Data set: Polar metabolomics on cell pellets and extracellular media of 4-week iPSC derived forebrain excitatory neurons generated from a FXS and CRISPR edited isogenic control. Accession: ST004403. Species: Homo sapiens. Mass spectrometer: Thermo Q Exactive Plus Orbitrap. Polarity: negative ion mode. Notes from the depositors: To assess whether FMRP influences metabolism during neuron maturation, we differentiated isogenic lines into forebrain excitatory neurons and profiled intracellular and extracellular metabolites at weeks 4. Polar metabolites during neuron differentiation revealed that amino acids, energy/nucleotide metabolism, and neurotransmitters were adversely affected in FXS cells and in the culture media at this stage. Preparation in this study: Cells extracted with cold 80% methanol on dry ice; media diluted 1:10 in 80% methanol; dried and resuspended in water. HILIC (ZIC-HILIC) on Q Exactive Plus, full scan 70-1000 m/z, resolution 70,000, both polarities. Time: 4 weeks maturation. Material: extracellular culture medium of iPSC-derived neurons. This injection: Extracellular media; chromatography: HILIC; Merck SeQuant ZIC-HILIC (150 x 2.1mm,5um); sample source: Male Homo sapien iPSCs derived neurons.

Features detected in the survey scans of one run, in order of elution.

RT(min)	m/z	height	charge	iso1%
13.89	229.073	2.5e5	-	-
13.89	73.016	2.4e5	-	-
13.89	231.089	2.4e5	-	-
13.89	227.105	2.4e5	-	-
13.89	96.044	2.4e5	-	-
13.89	181.072	2.3e5	-	-
13.89	282.111	2.3e5	-	-
13.89	248.079	2.2e5	-	-
13.89	264.101	1.8e5	-	-
13.89	141.020	1.8e5	-	-
13.89	242.068	1.8e5	-	-
13.89	226.110	1.7e5	-	-
13.89	240.100	1.6e5	-	-
13.89	227.094	1.5e5	-	-
13.89	72.008	1.5e5	-	-
13.89	225.078	1.5e5	-	-
13.89	265.085	1.5e5	-	-
13.89	256.121	1.2e5	-	-
13.89	245.104	1.1e5	-	-
13.89	238.109	1.1e5	-	-
13.91	237.871	9.0e4	-	-
13.96	129.055	3.9e5	-	-
13.96	145.097	8.8e4	-	-
14.01	115.075	5.4e5	-	-
14.01	128.034	3.3e5	-	-
14.01	115.039	2.8e5	-	-
14.03	96.968	3.8e5	-	-
14.13	83.024	5.4e5	-	-
14.15	91.021	3.0e5	-	-
14.18	166.053	4.7e5	-	-
14.18	96.968	3.5e5	-	-
14.20	173.957	1.9e5	-	-
14.20	195.905	1.5e5	-	-
14.20	117.927	1.3e5	-	-
14.23	76.969	5.5e5	-	-
14.23	272.884	1.1e5	-	-
14.23	228.089	2.1e5	-	-
14.23	225.089	1.5e5	-	-
14.23	241.084	1.4e5	-	-
14.23	255.101	1.4e5	-	-
14.23	242.105	1.0e5	-	-
14.23	239.105	1.0e5	-	-
14.25	91.021	2.9e5	-	-
14.35	166.053	4.5e5	-	-
14.37	91.029	6.3e5	-	-
14.37	136.050	4.2e5	-	-
14.37	91.021	3.2e5	-	-
14.37	170.996	1.5e5	-	-
14.37	174.954	1.3e5	-	-
14.42	149.046	8.3e5	-	-
14.42	110.035	7.7e5	-	-
14.42	137.035	7.4e5	-	-
14.42	125.035	6.9e5	-	-
14.42	133.040	6.2e5	-	-
14.42	144.056	6.2e5	-	-
14.42	177.077	6.1e5	-	-
14.42	115.075	5.8e5	-	-
14.42	138.066	5.5e5	-	-
14.42	146.071	5.5e5	-	-
14.42	97.039	5.1e5	-	-
14.42	111.019	5.1e5	-	-
14.42	173.082	4.9e5	-	-
14.42	152.046	4.8e5	-	-
14.42	139.050	4.4e5	-	-
14.42	135.055	4.3e5	-	-
14.42	117.019	4.2e5	-	-
14.42	111.055	4.0e5	-	-
14.42	123.019	4.0e5	-	-
14.42	108.055	4.0e5	-	-
14.42	134.071	3.7e5	-	-
14.42	151.050	3.7e5	-	-
14.42	135.030	3.7e5	-	-
14.42	138.030	3.6e5	-	-
14.42	191.056	3.5e5	-	-
14.42	113.034	3.3e5	-	-
14.42	228.089	3.3e5	-	-
14.42	185.082	3.2e5	-	-
14.42	96.008	3.1e5	-	-
14.42	176.046	3.0e5	-	-
14.42	115.039	3.0e5	-	-
14.42	193.072	3.0e5	-	-
14.42	114.018	3.0e5	-	-
14.42	159.030	2.7e5	-	-
14.42	225.089	2.6e5	-	-
14.42	96.055	2.5e5	-	-
14.42	127.050	2.4e5	-	-
14.42	243.100	2.3e5	-	-
14.42	143.035	2.2e5	-	-
14.42	226.073	2.2e5	-	-
14.42	230.105	2.2e5	-	-
14.42	232.084	2.2e5	-	-
14.42	229.084	2.1e5	-	-
14.42	98.035	2.1e5	-	-
14.42	241.084	2.0e5	-	-
14.42	239.105	1.9e5	-	-
14.42	255.100	1.9e5	-	-
14.42	237.089	1.9e5	-	-
14.42	240.089	1.9e5	-	-
14.42	213.078	1.8e5	-	-
14.42	147.055	1.7e5	-	-
